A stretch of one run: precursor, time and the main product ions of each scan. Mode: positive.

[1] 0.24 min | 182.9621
86.9927 3
98.9777 4
105.0033 3
116.9882 19
134.9987 98
135.9995 13
144.9831 12
153.0094 48
154.0100 6
162.9937 100
163.9945 12
172.9779 20
173.9786 3

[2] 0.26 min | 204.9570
62.9820 2
72.0810 3
84.0809 5
84.9596 2
90.9766 100
92.8895 2
98.9756 4
116.9854 3
128.0195 2
130.0856 3
137.9973 2
140.0708 3
144.0657 2
144.1027 2
158.0810 4
162.0320 2
162.9922 4
181.9879 3
186.0757 4
186.1123 23
193.9868 4
194.9848 6

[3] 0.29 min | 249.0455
101.0082 7
112.8956 22
119.0188 12
129.0031 76
130.0045 5
131.0186 3
134.0325 8
143.0189 66
144.0202 6
147.0137 100
148.0147 8
155.0189 10
159.0137 14
161.0295 32
171.0139 4
173.0294 7
177.0243 7
189.0242 90
190.0256 9
207.0346 9
230.1381 4
249.0453 18

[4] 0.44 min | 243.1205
70.0652 6
78.8992 4
84.0809 11
86.0600 5
86.0970 5
225.0737 6
243.1189 100

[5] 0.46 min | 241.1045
52.9663 4
82.0655 6
84.0807 6
99.9924 6
139.0389 6
152.0710 6
182.0412 8
214.0390 6
222.0738 8
223.1160 5
241.1017 100

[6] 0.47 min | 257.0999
76.0107 10
100.0758 10
140.0682 15
147.0441 16
211.1069 13
257.0985 100

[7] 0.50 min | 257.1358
105.1426 5
113.1145 5
140.0680 15
165.0535 5
257.1348 100

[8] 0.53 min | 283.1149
142.8875 6
161.1842 6
187.0222 6
283.1158 100

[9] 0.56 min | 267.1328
62.9164 5
82.0651 6
101.0605 7
154.0858 8
207.1489 10
267.1327 100

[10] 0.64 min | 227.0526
70.0655 23
90.9767 84
140.0702 37
154.0881 30
156.1199 26
164.0697 24
182.0809 29
227.0531 100

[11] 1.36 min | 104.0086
56.9653 3
58.0656 3
60.9869 11
78.9972 25
84.9597 8
97.0076 100
99.0034 7

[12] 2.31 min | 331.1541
58.9941 5
149.8561 6
331.1561 100

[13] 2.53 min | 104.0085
58.0656 3
60.9869 9
78.9972 24
84.9598 4
97.0076 100
99.0032 8

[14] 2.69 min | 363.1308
74.0322 5
89.9047 6
324.6657 5
363.1318 100

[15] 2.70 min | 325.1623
56.9867 5
132.8687 7
325.1621 100

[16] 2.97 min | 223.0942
54.9725 5
93.0702 10
108.9430 6
223.0941 100

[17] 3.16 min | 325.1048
82.9917 10
90.8625 13
325.1030 100

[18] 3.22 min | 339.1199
193.8847 1
339.1205 100

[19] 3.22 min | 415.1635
209.0479 3
227.0589 29
245.0696 100
246.0728 5
263.0519 2
263.0800 45
264.0838 3
415.1631 28

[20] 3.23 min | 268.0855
107.0493 14
123.0439 3
157.1000 3
165.8317 3
171.0332 9
189.0428 3
209.0486 9
221.0974 7
227.0586 63
245.0696 100
246.0737 7
249.0910 4
263.0801 41

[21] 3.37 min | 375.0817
321.1844 4
331.0916 25
339.0621 4
357.0715 5
375.0816 100

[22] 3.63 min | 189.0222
54.0423 6
56.9653 100
91.8677 8
105.0701 7
145.0413 29
147.0797 8
154.0459 17
171.0791 7
187.0287 7
189.0213 10

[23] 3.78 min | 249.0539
74.9293 6
93.0701 9
99.0739 6
107.0853 7
121.1007 9
153.0673 7
249.0543 100

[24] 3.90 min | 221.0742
56.9990 5
79.0543 7
90.9766 20
91.0543 8
93.0700 10
95.0488 6
95.0857 8
119.0857 9
124.8497 7
133.1013 10
142.0913 8
161.1318 11
175.1483 11
203.1095 7
221.0746 100

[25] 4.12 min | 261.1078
63.9166 7
78.1056 7
251.1238 9
261.1081 100

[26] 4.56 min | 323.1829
74.9841 3
79.0496 2
91.8667 4
95.0851 3
101.9916 2
106.0510 3
265.1053 4
305.1180 16
323.1827 100

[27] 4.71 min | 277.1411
69.0703 5
81.0699 11
84.9599 7
95.0856 10
97.1015 5
107.0853 5
109.1010 8
119.0859 7
121.1010 6
135.1174 6
137.0594 16
191.9472 6
204.0660 6
218.0808 18
219.0884 10
230.9557 6
232.0982 7
244.1335 7
258.2211 5
259.1719 12
277.1388 100

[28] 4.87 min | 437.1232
54.0367 2
115.0300 3
129.1248 3
180.9477 3
229.7474 3
232.7633 3
319.0608 4
333.1122 5
334.9560 3
355.2094 3
362.0789 4
377.1023 100
378.1062 12
390.8488 3
437.1235 85

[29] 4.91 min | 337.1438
64.9778 4
91.8673 9
102.8892 5
142.1794 5
218.8698 5
263.0725 9
277.0869 7
293.1173 18
319.1329 11
337.1433 100

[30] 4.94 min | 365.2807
126.0525 99
214.9361 28
240.2324 48
262.2157 58
288.3572 25
307.2720 100

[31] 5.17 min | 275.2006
57.0705 17
64.9515 15
70.0655 32
81.0699 30
88.0757 40
89.9252 19
91.0544 28
95.0857 23
106.0863 47
111.1159 21
119.0857 40
121.1006 20
133.1008 22
145.1017 28
147.1166 35
149.9071 20
196.8103 21
256.2617 28
257.1550 36
275.2010 100

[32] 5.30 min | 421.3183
80.9461 2
86.9809 3
109.0653 2
110.9096 3
209.1300 3
303.0637 4
307.3349 3
317.1184 7
346.0851 5
361.1077 100
361.1538 5
362.1111 22
376.2602 14
412.2170 3

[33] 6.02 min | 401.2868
85.0652 6
115.0367 34
123.0415 9
150.0936 6
383.3321 11
401.2906 100

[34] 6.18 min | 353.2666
72.0499 4
77.1041 5
91.0843 6
353.2661 100

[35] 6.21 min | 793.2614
51.9402 3
79.9938 3
91.8647 6
136.8775 4
231.0657 14
305.2026 4
332.1025 9
333.1121 13
347.8144 3
361.1076 100
362.1107 13
373.1411 73
374.1444 8
383.0893 30
399.9644 4
443.1112 7
449.5082 4
479.8121 4
606.0258 6

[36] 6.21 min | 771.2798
196.1945 6
224.9965 6
247.0942 6
271.8524 6
333.1144 14
351.1597 11
361.1070 82
362.1076 9
379.1175 68
406.1115 6
421.1276 100
422.1280 9
438.4622 6
553.0491 6

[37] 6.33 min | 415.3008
85.0540 4
91.8682 4
115.0365 34
119.0853 9
161.1319 6
228.2753 4
255.2104 11
273.2213 13
415.3035 100

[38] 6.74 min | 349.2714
67.8801 5
147.1930 6
180.7978 6
349.2722 100

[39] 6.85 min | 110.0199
67.0545 5
72.9374 4
77.9990 12
81.0701 3
86.0064 3
87.0041 100
88.0042 5
90.9478 2
96.0093 9
97.0096 2

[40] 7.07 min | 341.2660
91.8670 12
191.9478 7
273.2510 7
341.2667 100

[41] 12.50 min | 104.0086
60.9869 13
78.9973 23
84.9598 5
97.0077 100
99.0033 9

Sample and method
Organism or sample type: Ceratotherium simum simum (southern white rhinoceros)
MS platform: Q Exactive
This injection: extract: methanol-water (1:1); method: C18 reverse phase, positive ESI, Q Exactive; sex: male; material: feces; health: healthy
Study: SD Zoo - Rhino fecal samples 2019
Repository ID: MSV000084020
